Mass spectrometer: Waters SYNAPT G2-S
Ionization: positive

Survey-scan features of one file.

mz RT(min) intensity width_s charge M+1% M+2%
127.050 0.80 1.3e3 18 - - -
315.227 0.80 1.2e3 7 - - -
286.164 0.80 9.0e2 7 - - -
109.076 0.80 8.1e2 15 - - -
212.164 0.80 7.7e2 9 - - -
182.117 0.80 7.7e2 17 - - -
343.223 0.80 5.6e2 6 - - -
167.106 0.81 1.9e3 12 - - -
196.133 0.81 1.5e3 14 - - -
303.131 0.81 1.3e3 7 - - -
286.109 0.81 9.7e2 13 - - -
150.102 0.81 9.7e2 7 - - -
200.107 0.81 9.7e2 23 - - -
295.150 0.81 9.4e2 5 - - -
301.106 0.81 8.8e2 9 - - -
247.108 0.81 8.4e2 16 - - -
214.106 0.81 7.9e2 38 - - -
186.057 0.81 7.5e2 8 - - -
286.145 0.81 6.9e2 8 - - -
146.097 0.81 6.7e2 13 - - -
219.112 0.81 5.1e2 10 - - -
244.028 0.84 1.4e3 14 - - -
555.307 0.84 1.1e3 6 - - -
135.055 0.84 8.5e2 8 - - -
192.102 0.86 2.2e3 16 - - -
255.133 0.86 1.8e3 24 - - -
230.079 0.86 8.5e2 10 - - -
172.076 0.86 6.7e2 12 - - -
213.068 0.86 4.8e2 6 - - -
150.091 0.88 2.2e3 13 - - -
166.122 0.89 2.2e3 39 - - -
156.066 0.89 1.8e3 17 - - -
212.059 0.89 1.1e3 14 - - -
267.134 0.89 1.0e3 27 - - -
249.132 0.89 9.7e2 22 - - -
155.082 0.89 8.1e2 13 - - -
140.107 0.89 5.4e2 12 - - -
168.101 0.91 1.0e3 16 - - -
209.091 0.91 9.5e2 25 - - -
262.107 0.91 6.3e2 19 - - -
307.164 0.91 5.9e2 8 - - -
251.135 0.91 5.4e2 15 - - -
146.081 0.93 7.5e2 18 - - -
149.107 0.93 5.8e2 11 - - -
261.124 0.95 6.4e2 12 - - -
758.218 0.95 6.3e2 11 - - -
759.219 0.95 5.1e2 6 - - -
684.199 0.96 6.9e2 10 1 67 -
279.093 0.96 5.6e2 5 - - -
225.006 0.96 5.3e2 9 - - -
139.039 0.96 4.3e2 9 - - -
277.118 0.98 7.3e2 25 - - -
269.150 0.98 4.9e2 15 - - -
313.131 0.98 4.8e2 9 - - -
121.076 0.98 4.0e2 7 - - -
118.050 1.00 1.8e3 22 - - -
189.095 1.00 1.6e3 18 - - -
243.065 1.00 1.0e3 8 - - -
114.092 1.00 9.7e2 21 - - -
265.063 1.00 6.0e2 7 - - -
197.115 1.00 3.9e2 8 - - -
283.074 1.01 1.0e3 17 - - -
200.164 1.01 1.0e3 19 - - -
514.532 1.01 6.7e2 21 - - -
137.070 1.01 5.1e2 11 - - -
334.337 1.01 4.9e2 15 - - -
230.138 1.03 1.2e3 39 - - -
151.123 1.03 1.1e3 8 - - -
125.047 1.03 7.4e2 21 - - -
458.470 1.03 6.3e2 19 - - -
176.107 1.03 6.1e2 12 - - -
141.102 1.03 5.8e2 23 - - -
251.103 1.03 5.4e2 7 - - -
208.170 1.03 3.9e2 6 - - -
142.097 1.05 1.3e3 24 - - -
250.094 1.05 9.7e2 8 - - -
175.086 1.05 8.8e2 30 - - -
267.143 1.05 8.3e2 14 - - -
167.118 1.05 7.9e2 19 - - -
267.101 1.05 3.9e2 8 - - -
292.151 1.07 2.2e3 22 - - -
287.145 1.07 1.8e3 25 - - -
335.099 1.07 1.4e3 7 1 37 -
369.115 1.07 1.3e3 6 - - -
324.118 1.07 1.2e3 10 - - -
294.109 1.07 1.1e3 19 - - -
175.048 1.07 1.1e3 10 - - -
396.085 1.07 1.0e3 7 - - -
326.135 1.07 1.0e3 24 - - -
249.135 1.07 1.0e3 21 - - -
413.213 1.07 1.0e3 8 - - -
181.108 1.07 1.0e3 15 - - -
146.071 1.07 9.3e2 16 - - -
299.160 1.07 9.2e2 21 - - -
204.086 1.07 8.0e2 14 - - -
113.071 1.07 8.0e2 17 - - -
265.121 1.07 7.4e2 23 - - -
331.172 1.07 7.1e2 12 - - -
128.082 1.07 7.0e2 23 - - -
385.088 1.07 6.9e2 5 - - -
